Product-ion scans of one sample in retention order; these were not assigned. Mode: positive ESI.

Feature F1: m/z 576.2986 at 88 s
mz=576.296 int=87
mz=573.313 int=8
mz=500.232 int=5
mz=470.238 int=8
mz=468.746 int=9
mz=468.248 int=13
mz=429.219 int=9
mz=428.214 int=57
mz=420.221 int=13
mz=419.720 int=27
mz=405.721 int=6
mz=363.176 int=13
mz=332.164 int=8
mz=331.160 int=47
mz=315.172 int=17
mz=314.171 int=100
mz=266.124 int=22
mz=261.122 int=5
mz=249.099 int=7
mz=248.115 int=5
mz=246.131 int=8
mz=245.128 int=56
mz=235.118 int=19
mz=234.108 int=8
mz=226.119 int=16
mz=217.122 int=36
mz=217.082 int=8
mz=216.098 int=7
mz=207.122 int=6
mz=198.125 int=5
mz=155.092 int=18
mz=126.055 int=8
mz=120.080 int=32
mz=110.070 int=26
mz=101.071 int=8
mz=84.044 int=7

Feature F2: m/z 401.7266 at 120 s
mz=397.264 int=2
mz=396.261 int=12
mz=300.210 int=3
mz=299.208 int=23
mz=282.182 int=3
mz=281.198 int=6
mz=271.213 int=3
mz=268.165 int=2
mz=266.169 int=3
mz=261.123 int=8
mz=247.143 int=2
mz=245.132 int=12
mz=244.129 int=100
mz=233.129 int=6
mz=228.107 int=2
mz=227.102 int=14
mz=226.119 int=2
mz=200.139 int=4
mz=197.130 int=3
mz=183.149 int=6
mz=183.113 int=2
mz=182.129 int=3
mz=181.133 int=6
mz=172.142 int=2
mz=155.119 int=3
mz=147.076 int=27
mz=136.076 int=19
mz=130.049 int=8
mz=129.102 int=12
mz=115.086 int=3
mz=101.105 int=3
mz=101.071 int=2
mz=86.096 int=2
mz=85.083 int=2
mz=84.080 int=29
mz=84.042 int=2

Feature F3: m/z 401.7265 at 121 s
mz=397.266 int=3
mz=396.259 int=11
mz=300.210 int=3
mz=299.207 int=23
mz=282.180 int=3
mz=281.197 int=7
mz=271.213 int=4
mz=268.166 int=2
mz=266.168 int=3
mz=261.123 int=9
mz=247.143 int=3
mz=245.132 int=12
mz=244.129 int=100
mz=233.129 int=7
mz=228.105 int=2
mz=227.103 int=15
mz=226.118 int=2
mz=200.139 int=4
mz=197.128 int=3
mz=183.149 int=6
mz=183.114 int=2
mz=182.130 int=4
mz=181.133 int=6
mz=172.146 int=2
mz=155.118 int=4
mz=148.079 int=2
mz=147.075 int=27
mz=136.075 int=20
mz=130.049 int=11
mz=129.102 int=13
mz=115.086 int=2
mz=101.107 int=3
mz=101.069 int=2
mz=85.084 int=2
mz=84.080 int=29
mz=84.044 int=3

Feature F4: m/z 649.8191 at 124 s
mz=649.819 int=96
mz=647.264 int=6
mz=617.820 int=6
mz=542.265 int=6
mz=541.763 int=9
mz=493.739 int=9
mz=493.240 int=18
mz=413.160 int=19
mz=391.174 int=4
mz=388.168 int=5
mz=363.176 int=13
mz=349.160 int=12
mz=332.654 int=4
mz=332.131 int=4
mz=315.173 int=17
mz=314.172 int=100
mz=310.142 int=10
mz=294.120 int=6
mz=285.102 int=17
mz=276.109 int=6
mz=266.124 int=10
mz=257.105 int=5
mz=244.128 int=4
mz=235.119 int=19
mz=221.103 int=25
mz=217.118 int=53
mz=207.123 int=8
mz=193.107 int=13
mz=181.096 int=7
mz=176.082 int=9
mz=166.060 int=8
mz=165.077 int=6
mz=155.092 int=10
mz=110.071 int=12
mz=101.071 int=9
mz=84.042 int=5

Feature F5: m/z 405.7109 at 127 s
mz=405.712 int=8
mz=397.698 int=2
mz=397.198 int=5
mz=391.197 int=7
mz=389.185 int=2
mz=388.686 int=5
mz=388.193 int=2
mz=387.200 int=2
mz=332.677 int=2
mz=318.678 int=2
mz=292.129 int=7
mz=275.102 int=2
mz=270.154 int=2
mz=261.159 int=3
mz=257.160 int=2
mz=245.132 int=6
mz=244.129 int=44
mz=240.134 int=3
mz=239.151 int=3
mz=233.165 int=8
mz=227.102 int=4
mz=202.086 int=2
mz=181.097 int=14
mz=147.076 int=12
mz=147.043 int=10
mz=137.079 int=8
mz=136.075 int=100
mz=130.049 int=6
mz=129.102 int=11
mz=120.080 int=7
mz=119.048 int=7
mz=101.070 int=2
mz=91.053 int=6
mz=86.095 int=3
mz=84.080 int=5
mz=84.043 int=3

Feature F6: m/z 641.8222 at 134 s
mz=641.821 int=80
mz=631.278 int=4
mz=576.799 int=4
mz=573.314 int=4
mz=534.268 int=11
mz=533.766 int=13
mz=524.308 int=3
mz=486.241 int=5
mz=485.740 int=10
mz=485.240 int=20
mz=398.164 int=6
mz=397.164 int=18
mz=391.172 int=6
mz=380.171 int=5
mz=363.179 int=11
mz=346.153 int=3
mz=315.174 int=15
mz=314.171 int=100
mz=302.147 int=4
mz=294.121 int=4
mz=269.107 int=36
mz=266.124 int=12
mz=252.079 int=7
mz=241.111 int=7
mz=235.119 int=19
mz=221.103 int=4
mz=218.119 int=3
mz=217.118 int=39
mz=207.125 int=5
mz=191.080 int=4
mz=183.149 int=4
mz=166.061 int=13
mz=155.091 int=7
mz=148.086 int=4
mz=110.070 int=15
mz=101.070 int=4

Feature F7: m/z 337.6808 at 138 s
mz=330.183 int=1
mz=268.166 int=4
mz=262.129 int=2
mz=261.124 int=14
mz=246.135 int=1
mz=245.134 int=13
mz=244.130 int=100
mz=234.132 int=3
mz=233.129 int=18
mz=228.109 int=1
mz=227.104 int=11
mz=226.120 int=1
mz=202.122 int=2
mz=172.115 int=2
mz=171.113 int=19
mz=169.097 int=1
mz=166.093 int=2
mz=148.077 int=1
mz=147.077 int=17
mz=144.120 int=5
mz=143.118 int=77
mz=136.076 int=10
mz=130.049 int=16
mz=120.080 int=2
mz=115.087 int=3
mz=101.071 int=1
mz=84.044 int=7

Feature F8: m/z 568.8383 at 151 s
mz=566.368 int=1
mz=469.245 int=1
mz=468.246 int=5
mz=454.286 int=2
mz=453.281 int=1
mz=404.750 int=2
mz=371.191 int=1
mz=348.210 int=1
mz=340.202 int=1
mz=339.203 int=7
mz=329.184 int=3
mz=245.130 int=1
mz=244.130 int=2
mz=242.151 int=1
mz=231.116 int=12
mz=230.114 int=100
mz=229.156 int=1
mz=228.169 int=2
mz=227.118 int=2
mz=226.119 int=16
mz=217.133 int=1
mz=215.138 int=1
mz=214.155 int=2
mz=213.087 int=7
mz=199.110 int=1
mz=198.124 int=5
mz=197.130 int=2
mz=183.149 int=2
mz=169.134 int=1
mz=136.076 int=1
mz=133.061 int=3
mz=129.102 int=7
mz=115.086 int=3
mz=102.054 int=1
mz=86.095 int=4
mz=84.080 int=3

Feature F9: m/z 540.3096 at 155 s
mz=537.302 int=6
mz=427.256 int=3
mz=426.275 int=4
mz=418.243 int=5
mz=417.742 int=13
mz=409.244 int=6
mz=391.233 int=4
mz=325.186 int=3
mz=319.682 int=3
mz=316.187 int=10
mz=312.192 int=4
mz=308.198 int=9
mz=294.181 int=4
mz=230.112 int=4
mz=229.141 int=3
mz=228.134 int=20
mz=216.141 int=10
mz=215.139 int=100
mz=212.102 int=2
mz=211.145 int=12
mz=201.141 int=8
mz=200.139 int=69
mz=199.107 int=2
mz=195.114 int=5
mz=183.149 int=17
mz=183.112 int=7
mz=167.117 int=4
mz=155.118 int=12
mz=155.082 int=3
mz=141.101 int=7
mz=126.053 int=4
mz=120.080 int=3
mz=101.070 int=3
mz=98.059 int=3
mz=86.096 int=20
mz=84.044 int=3

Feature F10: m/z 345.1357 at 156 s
mz=331.102 int=1
mz=330.108 int=3
mz=324.148 int=2
mz=319.134 int=3
mz=261.067 int=3
mz=252.090 int=10
mz=251.088 int=79
mz=234.065 int=7
mz=233.082 int=2
mz=231.099 int=2
mz=230.099 int=7
mz=229.098 int=72
mz=224.103 int=7
mz=223.100 int=49
mz=217.096 int=7
mz=211.091 int=4
mz=206.079 int=5
mz=190.086 int=1
mz=183.103 int=7
mz=179.094 int=3
mz=178.090 int=34
mz=166.020 int=7
mz=161.067 int=2
mz=138.032 int=8
mz=132.069 int=1
mz=120.025 int=1
mz=117.043 int=2
mz=116.041 int=32
mz=112.053 int=1
mz=111.046 int=6
mz=110.043 int=100
mz=95.036 int=2
mz=93.022 int=1
mz=87.077 int=1
mz=86.074 int=25
mz=83.038 int=3

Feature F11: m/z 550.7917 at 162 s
mz=507.258 int=2
mz=399.201 int=3
mz=366.221 int=4
mz=365.218 int=19
mz=360.193 int=4
mz=338.228 int=2
mz=337.222 int=16
mz=326.205 int=2
mz=263.139 int=10
mz=252.134 int=4
mz=246.128 int=2
mz=245.128 int=11
mz=240.170 int=4
mz=236.146 int=2
mz=235.144 int=16
mz=231.115 int=10
mz=230.113 int=100
mz=229.153 int=2
mz=218.136 int=2
mz=217.134 int=15
mz=215.140 int=2
mz=213.087 int=9
mz=211.143 int=3
mz=185.093 int=2
mz=184.152 int=2
mz=183.148 int=12
mz=156.083 int=2
mz=155.081 int=23
mz=137.077 int=4
mz=136.075 int=33
mz=133.060 int=4
mz=127.086 int=6
mz=120.080 int=5
mz=119.048 int=2
mz=116.070 int=5
mz=86.095 int=4

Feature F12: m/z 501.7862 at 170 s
mz=473.275 int=5
mz=408.190 int=7
mz=400.205 int=8
mz=399.201 int=18
mz=388.189 int=4
mz=384.232 int=10
mz=383.228 int=56
mz=376.221 int=9
mz=286.176 int=19
mz=263.138 int=4
mz=261.122 int=5
mz=252.135 int=3
mz=246.133 int=3
mz=245.129 int=17
mz=235.142 int=3
mz=233.126 int=7
mz=230.158 int=11
mz=229.155 int=100
mz=218.137 int=5
mz=217.133 int=24
mz=214.160 int=4
mz=213.159 int=40
mz=211.142 int=3
mz=188.144 int=6
mz=186.166 int=6
mz=185.165 int=51
mz=183.149 int=7
mz=155.081 int=22
mz=137.077 int=6
mz=136.075 int=54
mz=132.081 int=4
mz=127.085 int=11
mz=120.080 int=21
mz=116.070 int=4
mz=87.098 int=5
mz=86.095 int=44

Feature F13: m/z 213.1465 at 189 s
mz=213.146 int=100
mz=211.141 int=1
mz=196.138 int=3
mz=185.164 int=1
mz=182.917 int=2
mz=168.136 int=2
mz=159.120 int=2
mz=156.155 int=2
mz=155.055 int=2
mz=150.136 int=2
mz=143.993 int=2
mz=140.140 int=1
mz=135.091 int=2
mz=128.107 int=3
mz=128.060 int=2
mz=103.058 int=2
mz=99.060 int=2
mz=98.049 int=2
mz=82.071 int=3

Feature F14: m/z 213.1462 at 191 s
mz=213.145 int=100
mz=211.125 int=3
mz=210.062 int=3
mz=197.150 int=3
mz=195.126 int=2
mz=195.080 int=3
mz=189.067 int=3
mz=185.149 int=4
mz=185.101 int=4
mz=185.062 int=5
mz=175.027 int=3
mz=170.101 int=2
mz=169.137 int=2
mz=161.132 int=2
mz=155.140 int=2
mz=143.083 int=3
mz=139.132 int=3
mz=100.075 int=2
mz=99.075 int=2
mz=95.081 int=2
mz=93.069 int=2
mz=87.094 int=2
mz=86.098 int=3
mz=81.067 int=2

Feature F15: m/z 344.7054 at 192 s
mz=343.164 int=4
mz=319.233 int=5
mz=298.141 int=4
mz=252.046 int=4
mz=251.152 int=6
mz=250.162 int=10
mz=249.159 int=100
mz=245.126 int=5
mz=245.087 int=5
mz=244.132 int=18
mz=227.104 int=25
mz=222.168 int=11
mz=221.165 int=65
mz=209.146 int=17
mz=206.102 int=7
mz=197.107 int=6
mz=193.169 int=20
mz=184.099 int=5
mz=182.076 int=5
mz=157.101 int=5
mz=154.107 int=10
mz=153.100 int=24
mz=151.121 int=10
mz=151.086 int=6
mz=147.078 int=9
mz=137.104 int=11
mz=130.046 int=12
mz=124.115 int=8
mz=123.096 int=8
mz=116.068 int=7
mz=115.084 int=8
mz=109.997 int=4
mz=101.069 int=12
mz=86.092 int=11
mz=84.044 int=12
mz=83.065 int=4

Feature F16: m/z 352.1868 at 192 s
mz=352.186 int=80
mz=307.203 int=7
mz=306.146 int=5
mz=279.206 int=14
mz=276.115 int=5
mz=250.097 int=5
mz=245.125 int=6
mz=237.118 int=6
mz=236.110 int=25
mz=236.079 int=6
mz=236.034 int=5
mz=235.177 int=6
mz=235.141 int=9
mz=235.107 int=98
mz=221.129 int=7
mz=218.104 int=6
mz=207.108 int=9
mz=205.064 int=6
mz=200.061 int=5
mz=196.132 int=7
mz=195.122 int=6
mz=194.117 int=24
mz=193.134 int=11
mz=180.119 int=18
mz=179.117 int=100
mz=166.095 int=7
mz=166.061 int=5
mz=165.104 int=11
mz=161.116 int=6
mz=140.065 int=9
mz=137.097 int=7
mz=127.055 int=5
mz=124.078 int=7
mz=123.054 int=19
mz=122.091 int=7
mz=120.080 int=24

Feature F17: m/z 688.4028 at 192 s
mz=686.360 int=6
mz=685.366 int=4
mz=549.262 int=4
mz=542.265 int=7
mz=541.263 int=28
mz=507.210 int=4
mz=447.196 int=3
mz=445.220 int=3
mz=444.212 int=8
mz=442.253 int=3
mz=441.251 int=15
mz=440.250 int=61
mz=402.201 int=3
mz=364.187 int=7
mz=360.191 int=5
mz=336.188 int=5
mz=327.213 int=4
mz=326.207 int=23
mz=251.102 int=10
mz=250.162 int=11
mz=249.160 int=100
mz=245.133 int=6
mz=244.130 int=53
mz=230.161 int=3
mz=229.153 int=14
mz=221.164 int=26
mz=206.081 int=3
mz=195.114 int=3
mz=194.176 int=3
mz=193.169 int=15
mz=180.101 int=5
mz=153.104 int=5
mz=152.142 int=5
mz=151.121 int=8
mz=147.079 int=7
mz=137.107 int=5

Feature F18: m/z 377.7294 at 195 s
mz=376.214 int=9
mz=375.204 int=5
mz=360.163 int=5
mz=358.134 int=5
mz=329.131 int=6
mz=316.211 int=19
mz=315.206 int=82
mz=301.125 int=16
mz=287.212 int=27
mz=273.133 int=5
mz=261.165 int=12
mz=247.124 int=6
mz=244.125 int=49
mz=242.176 int=7
mz=229.156 int=7
mz=227.100 int=20
mz=217.134 int=6
mz=206.057 int=6
mz=197.128 int=10
mz=195.096 int=5
mz=193.133 int=7
mz=188.144 int=55
mz=175.131 int=9
mz=174.127 int=100
mz=169.135 int=6
mz=169.083 int=5
mz=166.084 int=7
mz=156.083 int=5
mz=147.077 int=13
mz=132.099 int=5
mz=132.078 int=5
mz=130.049 int=12
mz=120.079 int=13
mz=118.069 int=6
mz=115.085 int=16
mz=86.099 int=8

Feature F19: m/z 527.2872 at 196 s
mz=525.233 int=1
mz=513.235 int=1
mz=425.214 int=2
mz=376.174 int=1
mz=365.217 int=3
mz=310.215 int=1
mz=303.165 int=2
mz=300.143 int=8
mz=299.138 int=49
mz=281.135 int=1
mz=273.153 int=1
mz=272.149 int=8
mz=271.145 int=42
mz=244.125 int=2
mz=235.111 int=1
mz=230.157 int=3
mz=229.200 int=1
mz=229.155 int=29
mz=227.125 int=1
mz=227.101 int=1
mz=215.135 int=2
mz=201.073 int=17
mz=200.070 int=100
mz=186.047 int=1
mz=185.049 int=5
mz=183.062 int=2
mz=182.063 int=2
mz=173.075 int=1
mz=172.075 int=14
mz=171.063 int=1
mz=148.064 int=1
mz=145.066 int=3
mz=144.082 int=2
mz=130.064 int=1
mz=120.081 int=2
mz=116.068 int=2

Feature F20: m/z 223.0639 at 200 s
mz=223.061 int=100
mz=214.988 int=30
mz=214.129 int=25
mz=210.011 int=7
mz=209.009 int=58
mz=207.033 int=15
mz=197.168 int=10
mz=196.979 int=12
mz=196.153 int=13
mz=196.130 int=13
mz=192.004 int=10
mz=191.001 int=22
mz=162.976 int=10
mz=160.044 int=15
mz=152.032 int=13
mz=149.101 int=21
mz=148.039 int=8
mz=137.107 int=18
mz=127.036 int=16
mz=113.962 int=12
mz=110.973 int=9

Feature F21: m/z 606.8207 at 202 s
mz=595.331 int=3
mz=594.330 int=6
mz=591.317 int=3
mz=581.348 int=3
mz=472.250 int=4
mz=399.204 int=9
mz=375.192 int=4
mz=366.220 int=7
mz=365.218 int=23
mz=344.178 int=7
mz=342.184 int=3
mz=337.224 int=14
mz=252.135 int=11
mz=251.141 int=3
mz=245.125 int=5
mz=240.179 int=5
mz=232.117 int=5
mz=231.115 int=12
mz=230.113 int=100
mz=229.157 int=4
mz=224.130 int=3
mz=217.132 int=14
mz=213.086 int=3
mz=194.118 int=7
mz=184.134 int=3
mz=183.147 int=9
mz=182.099 int=3
mz=155.081 int=21
mz=154.121 int=3
mz=137.080 int=5
mz=136.076 int=60
mz=130.064 int=3
mz=127.088 int=4
mz=120.079 int=4
mz=91.054 int=3
mz=86.093 int=3

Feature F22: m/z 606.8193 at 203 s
mz=604.301 int=3
mz=604.258 int=3
mz=595.326 int=3
mz=594.320 int=11
mz=581.349 int=5
mz=486.215 int=4
mz=472.290 int=3
mz=472.249 int=7
mz=399.199 int=4
mz=375.198 int=4
mz=366.218 int=9
mz=365.216 int=21
mz=351.209 int=3
mz=344.180 int=4
mz=337.224 int=16
mz=252.133 int=4
mz=246.142 int=3
mz=245.131 int=9
mz=231.117 int=8
mz=230.148 int=3
mz=230.114 int=100
mz=229.153 int=3
mz=227.104 int=6
mz=218.135 int=4
mz=217.134 int=9
mz=213.087 int=5
mz=184.153 int=4
mz=183.148 int=5
mz=156.086 int=3
mz=155.082 int=15
mz=154.124 int=3
mz=136.075 int=45
mz=121.085 int=3
mz=120.080 int=11
mz=110.069 int=3
mz=101.070 int=3

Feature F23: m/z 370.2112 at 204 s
mz=361.156 int=2
mz=341.172 int=2
mz=314.159 int=2
mz=303.130 int=2
mz=302.136 int=8
mz=301.129 int=66
mz=287.088 int=2
mz=275.142 int=2
mz=274.137 int=16
mz=273.134 int=100
mz=256.108 int=2
mz=242.139 int=5
mz=239.110 int=2
mz=231.085 int=2
mz=230.158 int=17
mz=229.155 int=67
mz=217.071 int=3
mz=211.145 int=7
mz=208.063 int=3
mz=207.053 int=3
mz=206.055 int=51
mz=205.073 int=4
mz=189.046 int=3
mz=188.044 int=8
mz=187.062 int=4
mz=183.147 int=9
mz=179.064 int=6
mz=178.060 int=83
mz=160.094 int=2
mz=160.050 int=16
mz=144.066 int=4
mz=133.050 int=2
mz=132.099 int=5
mz=132.054 int=3
mz=87.096 int=2
mz=86.096 int=18

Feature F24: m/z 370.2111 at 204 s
mz=342.241 int=2
mz=331.110 int=1
mz=308.201 int=1
mz=303.136 int=1
mz=302.134 int=13
mz=301.129 int=73
mz=275.137 int=3
mz=274.138 int=17
mz=273.134 int=100
mz=269.168 int=1
mz=255.123 int=3
mz=242.136 int=2
mz=231.163 int=1
mz=230.160 int=13
mz=229.155 int=77
mz=212.149 int=2
mz=211.143 int=10
mz=207.057 int=3
mz=206.055 int=38
mz=205.071 int=1
mz=188.044 int=5
mz=187.062 int=1
mz=186.098 int=2
mz=184.160 int=1
mz=184.072 int=1
mz=183.149 int=15
mz=179.066 int=4
mz=178.061 int=54
mz=161.053 int=1
mz=160.050 int=12
mz=133.036 int=2
mz=132.100 int=3
mz=132.057 int=2
mz=86.095 int=11

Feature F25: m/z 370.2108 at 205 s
mz=368.199 int=1
mz=349.129 int=1
mz=342.237 int=2
mz=327.170 int=2
mz=303.138 int=2
mz=302.133 int=22
mz=301.129 int=80
mz=287.066 int=1
mz=275.140 int=2
mz=274.140 int=14
mz=273.134 int=100
mz=269.140 int=2
mz=256.124 int=1
mz=255.127 int=2
mz=255.099 int=1
mz=242.139 int=3
mz=231.087 int=1
mz=231.058 int=1
mz=230.157 int=17
mz=229.155 int=98
mz=217.074 int=3
mz=211.144 int=10
mz=207.055 int=4
mz=206.056 int=40
mz=205.071 int=2
mz=188.045 int=8
mz=184.153 int=5
mz=184.072 int=1
mz=183.150 int=19
mz=179.061 int=5
mz=178.060 int=49
mz=161.061 int=1
mz=160.051 int=9
mz=132.100 int=4
mz=132.054 int=4
mz=86.095 int=21

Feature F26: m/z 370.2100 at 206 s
mz=355.232 int=6
mz=349.806 int=3
mz=347.143 int=4
mz=302.130 int=7
mz=301.800 int=4
mz=301.128 int=100
mz=295.172 int=5
mz=291.143 int=3
mz=286.016 int=4
mz=274.138 int=20
mz=273.134 int=98
mz=269.137 int=9
mz=257.091 int=3
mz=255.128 int=3
mz=244.133 int=3
mz=242.139 int=6
mz=239.122 int=3
mz=230.157 int=16
mz=229.156 int=71
mz=225.156 int=3
mz=217.080 int=9
mz=211.144 int=15
mz=207.060 int=10
mz=206.056 int=38
mz=188.047 int=10
mz=183.146 int=9
mz=180.114 int=4
mz=178.061 int=40
mz=168.080 int=4
mz=160.049 int=6
mz=131.077 int=3
mz=130.061 int=4
mz=123.074 int=3
mz=120.046 int=3
mz=116.074 int=4
mz=86.097 int=10

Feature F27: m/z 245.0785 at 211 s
mz=245.078 int=100
mz=217.140 int=13
mz=206.090 int=8
mz=203.964 int=10
mz=202.066 int=9
mz=195.051 int=8
mz=189.071 int=10
mz=181.106 int=4
mz=177.005 int=6
mz=163.009 int=6
mz=157.031 int=7
mz=154.071 int=10
mz=149.015 int=6
mz=148.005 int=7
mz=120.081 int=45
mz=118.084 int=8
mz=91.054 int=6
mz=84.042 int=6

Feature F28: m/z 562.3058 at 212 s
mz=559.358 int=8
mz=486.280 int=9
mz=432.176 int=17
mz=431.171 int=55
mz=391.221 int=10
mz=385.169 int=12
mz=361.227 int=13
mz=361.198 int=12
mz=344.183 int=27
mz=340.686 int=10
mz=312.193 int=18
mz=304.113 int=12
mz=303.113 int=9
mz=295.164 int=9
mz=292.166 int=12
mz=258.110 int=20
mz=257.108 int=50
mz=256.089 int=9
mz=250.165 int=15
mz=249.160 int=100
mz=246.116 int=10
mz=245.109 int=41
mz=244.125 int=12
mz=229.120 int=9
mz=227.106 int=19
mz=221.161 int=19
mz=218.094 int=12
mz=217.086 int=9
mz=208.144 int=8
mz=197.126 int=15
mz=193.169 int=28
mz=170.142 int=9
mz=169.134 int=10
mz=152.142 int=9
mz=151.128 int=8
mz=130.064 int=30

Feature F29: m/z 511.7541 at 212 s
mz=511.753 int=4
mz=510.244 int=3
mz=502.244 int=3
mz=501.243 int=8
mz=500.748 int=37
mz=500.247 int=100
mz=491.737 int=4
mz=491.241 int=3
mz=483.173 int=3
mz=482.086 int=4
mz=481.096 int=7
mz=463.297 int=4
mz=413.064 int=4
mz=335.030 int=4
mz=281.231 int=3
mz=280.063 int=14
mz=279.039 int=9
mz=261.030 int=5
mz=245.118 int=5
mz=237.031 int=7
mz=231.010 int=3
mz=229.158 int=4
mz=227.103 int=5
mz=206.074 int=3
mz=189.006 int=6
mz=185.008 int=4
mz=171.153 int=5
mz=170.997 int=7
mz=163.150 int=4
mz=161.132 int=4
mz=159.116 int=3
mz=156.021 int=3
mz=144.082 int=3
mz=124.991 int=3
mz=107.084 int=3
mz=86.098 int=5

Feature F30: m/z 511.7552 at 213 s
mz=501.751 int=5
mz=501.251 int=10
mz=500.747 int=52
mz=500.246 int=100
mz=491.240 int=14
mz=463.292 int=20
mz=412.256 int=5
mz=410.257 int=6
mz=381.159 int=8
mz=347.077 int=6
mz=281.056 int=8
mz=280.062 int=8
mz=279.039 int=17
mz=261.021 int=8
mz=246.134 int=6
mz=245.114 int=12
mz=244.084 int=6
mz=237.025 int=6
mz=236.137 int=5
mz=217.195 int=9
mz=215.181 int=5
mz=211.029 int=5
mz=205.198 int=6
mz=205.155 int=6
mz=203.185 int=7
mz=185.009 int=6
mz=176.135 int=5
mz=170.997 int=7
mz=167.029 int=5
mz=165.134 int=6
mz=163.151 int=9
mz=144.085 int=7
mz=143.000 int=6
mz=131.087 int=7
mz=105.070 int=5
mz=91.053 int=5

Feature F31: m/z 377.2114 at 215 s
mz=364.654 int=9
mz=338.122 int=5
mz=331.114 int=8
mz=315.147 int=31
mz=290.079 int=5
mz=288.144 int=8
mz=287.148 int=40
mz=286.954 int=5
mz=263.134 int=6
mz=230.152 int=11
mz=229.152 int=15
mz=222.097 int=7
mz=205.135 int=5
mz=195.118 int=6
mz=192.072 int=8
mz=185.135 int=7
mz=184.135 int=19
mz=183.149 int=6
mz=181.086 int=5
mz=178.042 int=5
mz=177.109 int=5
mz=174.045 int=5
mz=167.116 int=5
mz=167.088 int=13
mz=166.127 int=5
mz=166.087 int=100
mz=148.077 int=20
mz=146.067 int=6
mz=146.027 int=5
mz=136.075 int=6
mz=121.083 int=8
mz=120.080 int=90
mz=116.070 int=8
mz=111.038 int=5
mz=86.093 int=5
mz=85.062 int=5

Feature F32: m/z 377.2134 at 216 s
mz=375.195 int=7
mz=365.154 int=23
mz=358.143 int=7
mz=355.652 int=12
mz=355.036 int=7
mz=354.350 int=7
mz=346.932 int=7
mz=342.170 int=8
mz=333.119 int=7
mz=321.084 int=8
mz=316.194 int=7
mz=316.152 int=8
mz=315.145 int=23
mz=288.150 int=10
mz=287.151 int=59
mz=262.181 int=6
mz=261.091 int=7
mz=258.111 int=8
mz=256.095 int=23
mz=249.149 int=7
mz=229.156 int=49
mz=225.135 int=6
mz=220.069 int=25
mz=219.095 int=8
mz=193.059 int=7
mz=192.074 int=27
mz=184.135 int=22
mz=167.117 int=7
mz=166.085 int=100
mz=149.080 int=13
mz=148.076 int=21
mz=144.079 int=21
mz=120.079 int=72
mz=119.057 int=8
mz=118.088 int=8
mz=85.064 int=9

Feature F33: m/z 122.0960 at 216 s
mz=122.093 int=15
mz=105.069 int=100

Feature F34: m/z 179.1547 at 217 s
mz=179.156 int=100
mz=177.018 int=6
mz=176.894 int=7
mz=168.070 int=6
mz=166.071 int=8
mz=164.073 int=10
mz=162.076 int=6
mz=159.073 int=6
mz=154.066 int=7
mz=150.088 int=4
mz=138.087 int=6
mz=136.092 int=9
mz=135.089 int=11
mz=125.058 int=6
mz=123.094 int=23
mz=122.082 int=14
mz=121.065 int=7
mz=119.050 int=7
mz=98.059 int=5
mz=84.080 int=6

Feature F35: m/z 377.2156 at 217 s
mz=377.215 int=100
mz=375.165 int=29
mz=365.097 int=17
mz=331.224 int=12
mz=331.105 int=13
mz=315.139 int=12
mz=314.125 int=12
mz=290.128 int=16
mz=261.128 int=16
mz=256.101 int=12
mz=246.149 int=27
mz=245.129 int=13
mz=243.079 int=13
mz=242.080 int=43
mz=225.046 int=15
mz=220.073 int=28
mz=220.025 int=13
mz=215.101 int=13
mz=212.057 int=18
mz=209.132 int=22
mz=199.088 int=15
mz=192.080 int=16
mz=191.077 int=12
mz=185.105 int=11
mz=167.024 int=21
mz=166.976 int=14
mz=163.127 int=13
mz=162.090 int=26
mz=148.076 int=49
mz=144.083 int=22
mz=132.042 int=12
mz=120.079 int=20
mz=110.074 int=18
mz=110.052 int=11
mz=86.094 int=28
mz=84.040 int=12

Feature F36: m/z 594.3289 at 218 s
mz=544.222 int=2
mz=538.166 int=2
mz=481.229 int=2
mz=416.693 int=2
mz=391.203 int=2
mz=389.708 int=1
mz=361.196 int=18
mz=360.191 int=100
mz=344.183 int=3
mz=315.169 int=2
mz=311.105 int=2
mz=295.173 int=2
mz=277.108 int=2
mz=273.087 int=2
mz=267.171 int=2
mz=264.137 int=4
mz=263.139 int=22
mz=263.097 int=1
mz=243.190 int=2
mz=239.171 int=2
mz=236.147 int=4
mz=235.143 int=48
mz=229.162 int=3
mz=223.094 int=2
mz=208.152 int=8
mz=207.149 int=43
mz=193.099 int=2
mz=179.154 int=12
mz=166.097 int=4
mz=153.099 int=2
mz=144.082 int=3
mz=137.109 int=2
mz=123.090 int=2
mz=116.066 int=2
mz=98.094 int=1
mz=98.064 int=2

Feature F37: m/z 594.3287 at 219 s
mz=507.492 int=2
mz=498.510 int=2
mz=493.251 int=2
mz=464.701 int=2
mz=427.211 int=2
mz=362.198 int=4
mz=361.194 int=24
mz=360.192 int=100
mz=344.186 int=2
mz=342.078 int=2
mz=290.191 int=2
mz=269.056 int=2
mz=264.246 int=2
mz=264.138 int=4
mz=263.138 int=18
mz=244.132 int=2
mz=239.167 int=2
mz=237.157 int=2
mz=236.149 int=9
mz=235.144 int=54
mz=235.095 int=2
mz=228.105 int=2
mz=211.129 int=2
mz=211.055 int=2
mz=208.152 int=4
mz=207.149 int=28
mz=195.111 int=3
mz=183.155 int=2
mz=180.160 int=3
mz=179.153 int=14
mz=147.026 int=2
mz=144.081 int=2
mz=117.059 int=2
mz=116.069 int=3
mz=98.092 int=2
mz=98.059 int=2

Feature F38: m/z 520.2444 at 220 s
mz=520.243 int=100
mz=517.216 int=4
mz=492.752 int=4
mz=485.240 int=10
mz=465.204 int=4
mz=464.705 int=9
mz=464.203 int=19
mz=463.700 int=58
mz=448.131 int=4
mz=442.476 int=4
mz=414.667 int=5
mz=412.712 int=4
mz=406.250 int=4
mz=406.195 int=5
mz=406.169 int=5
mz=401.189 int=5
mz=392.171 int=8
mz=362.141 int=4
mz=337.148 int=4
mz=324.083 int=7
mz=308.090 int=14
mz=296.124 int=5
mz=280.091 int=6
mz=273.135 int=4
mz=255.087 int=8
mz=249.158 int=17
mz=249.027 int=5
mz=239.071 int=6
mz=229.150 int=5
mz=221.164 int=4
mz=214.077 int=9
mz=184.999 int=4
mz=182.084 int=4
mz=169.039 int=5
mz=136.075 int=10
mz=86.095 int=10

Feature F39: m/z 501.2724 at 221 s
mz=481.098 int=10
mz=472.290 int=12
mz=464.177 int=9
mz=458.168 int=9
mz=399.201 int=41
mz=383.223 int=18
mz=368.193 int=11
mz=356.118 int=9
mz=353.144 int=11
mz=316.106 int=10
mz=286.148 int=10
mz=281.188 int=9
mz=267.099 int=8
mz=255.093 int=9
mz=245.137 int=13
mz=230.166 int=9
mz=229.156 int=42
mz=228.120 int=8
mz=226.098 int=9
mz=223.179 int=9
mz=217.130 int=8
mz=210.094 int=9
mz=198.132 int=10
mz=189.006 int=12
mz=188.070 int=8
mz=181.081 int=9
mz=160.060 int=8
mz=157.069 int=8
mz=155.082 int=15
mz=153.021 int=10
mz=144.081 int=9
mz=137.084 int=22
mz=136.073 int=100
mz=131.070 int=9
mz=127.086 int=12
mz=98.058 int=8

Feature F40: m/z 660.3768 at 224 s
mz=660.374 int=5
mz=652.716 int=3
mz=613.344 int=3
mz=583.216 int=3
mz=559.688 int=3
mz=504.110 int=3
mz=483.106 int=3
mz=480.694 int=3
mz=398.239 int=4
mz=380.187 int=3
mz=377.237 int=3
mz=361.194 int=5
mz=360.193 int=100
mz=325.113 int=3
mz=301.191 int=3
mz=274.209 int=4
mz=273.201 int=7
mz=266.984 int=3
mz=266.159 int=4
mz=264.144 int=3
mz=263.137 int=32
mz=245.112 int=4
mz=229.157 int=3
mz=221.076 int=3
mz=207.147 int=3
mz=175.132 int=3
mz=174.129 int=49
mz=147.999 int=3
mz=147.032 int=3
mz=136.074 int=5
mz=130.047 int=4
mz=127.058 int=3
mz=126.054 int=10
mz=120.077 int=4
mz=89.061 int=3
mz=86.090 int=3

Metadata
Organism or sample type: Escherichia coli
Instrument: maXis 4G
Study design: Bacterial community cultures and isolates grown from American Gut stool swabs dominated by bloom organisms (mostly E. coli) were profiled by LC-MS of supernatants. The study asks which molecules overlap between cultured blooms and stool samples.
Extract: solid-phase extraction, methanol eluate
Medium: tryptic soy broth
Material: culture supernatant
Dataset: AMG Bloom Attack
